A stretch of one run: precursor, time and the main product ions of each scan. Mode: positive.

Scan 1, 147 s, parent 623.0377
540.009 100
623.029 100
564.971 66
477.988 59
206.972 58
558.035 51
289.938 50
332.940 49
378.915 49
357.388 47
396.776 45
321.214 42
541.040 42
413.969 41
456.049 41
408.820 40
352.023 38
294.873 37
323.230 37
475.997 37
542.886 36
136.058 34

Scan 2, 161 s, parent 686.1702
476.094 100
477.097 24
461.059 22
478.099 16
474.101 15
162.069 14
189.094 11
590.163 11
424.010 11
136.064 11
301.149 11
579.066 11
594.173 11
203.107 10
412.045 10
143.079 10
296.870 10
500.036 10
486.141 10
490.855 10
550.079 10
654.283 10

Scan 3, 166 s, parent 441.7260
233.070 100
215.141 21
234.070 16
129.098 16
192.071 14
116.075 13
374.182 13
231.065 12
201.134 12
222.094 12
243.157 12
331.024 12
318.923 12
216.148 12
191.084 11
152.056 11
127.089 11
163.045 11
343.173 11
355.211 11
133.060 10
368.147 10

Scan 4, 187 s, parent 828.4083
488.198 100
489.203 39
828.402 28
242.150 21
587.264 20
341.146 12
374.126 10
811.392 10
244.094 9
553.301 9
276.122 8
681.353 8
342.140 8
397.105 7
342.220 7
341.220 6
353.178 6
570.151 6
312.157 6
713.848 6
258.106 5
825.946 5

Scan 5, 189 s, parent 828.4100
488.201 100
587.269 37
341.213 27
828.402 27
609.627 19
489.202 19
471.167 16
243.132 15
673.190 15
416.110 15
773.308 15
143.079 14
652.815 14
726.335 14
510.298 13
163.192 13
329.045 13
583.274 13
424.247 12
677.518 12
153.050 12
488.265 12

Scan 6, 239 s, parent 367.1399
211.086 100
367.138 27
212.093 24
195.092 17
84.045 15
223.929 15
232.105 13
349.123 13
140.871 13
144.959 13
233.169 13
142.912 12
118.083 12
353.139 12
276.108 12
231.098 11
248.073 11
301.135 11
121.082 11
162.008 11
222.863 11
238.091 11

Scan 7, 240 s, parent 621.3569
458.922 100
136.086 96
415.883 96
365.022 95
118.085 93
524.240 93
302.164 92
483.179 92
205.072 84
449.248 83
253.069 74
612.270 72
183.120 70
221.139 70
477.984 70
231.065 66
530.150 66
443.114 64
602.234 64
444.986 63
585.113 63
585.296 63

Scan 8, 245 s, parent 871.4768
443.251 100
326.170 35
298.143 32
871.482 28
444.254 28
641.306 18
411.213 15
754.388 15
439.248 14
213.091 13
755.383 13
229.113 13
227.173 12
445.260 12
221.112 11
653.353 11
737.395 11
509.281 10
375.202 10
770.718 10
285.205 10
192.008 10

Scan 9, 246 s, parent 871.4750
443.247 100
444.257 31
326.169 27
411.221 20
344.185 19
213.085 18
556.339 18
231.172 17
871.478 16
326.232 16
754.634 16
492.972 16
391.138 16
577.623 16
384.850 15
384.285 15
693.972 15
298.138 15
413.192 15
426.205 14
810.951 14
440.248 14

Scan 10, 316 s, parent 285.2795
159.069 100
270.186 67
184.075 33
198.092 32
160.080 25
130.064 17
172.081 17
199.097 16
186.091 15
172.120 13
169.056 11
129.069 10
145.973 10
158.058 10
56.912 10
191.053 10
211.013 9
271.169 9
170.097 9
195.956 9
212.891 9
49.968 9

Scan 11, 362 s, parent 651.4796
337.236 100
338.239 32
335.186 15
486.677 11
514.104 11
374.244 10
385.197 10
451.157 10
302.213 9
124.945 9
278.030 9
299.131 9
453.289 9
249.142 9
339.243 9
644.820 9
336.792 8
293.203 8
317.208 8
314.185 8
339.216 8
280.971 7

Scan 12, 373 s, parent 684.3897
270.186 100
272.202 93
273.201 22
271.189 21
417.145 9
269.937 9
273.249 8
272.244 8
494.947 8
362.206 8
573.032 8
358.987 8
373.199 7
605.556 7
422.934 7
496.124 7
160.076 7
362.146 7
512.060 7
643.756 7
386.314 7
436.100 7

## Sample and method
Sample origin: Pseudomonas aeruginosa
Instrument: maXis
Strain: PACF08
Treatment: bicarbonate
Study: Bicarbonate and Pseudomonas 3D
MassIVE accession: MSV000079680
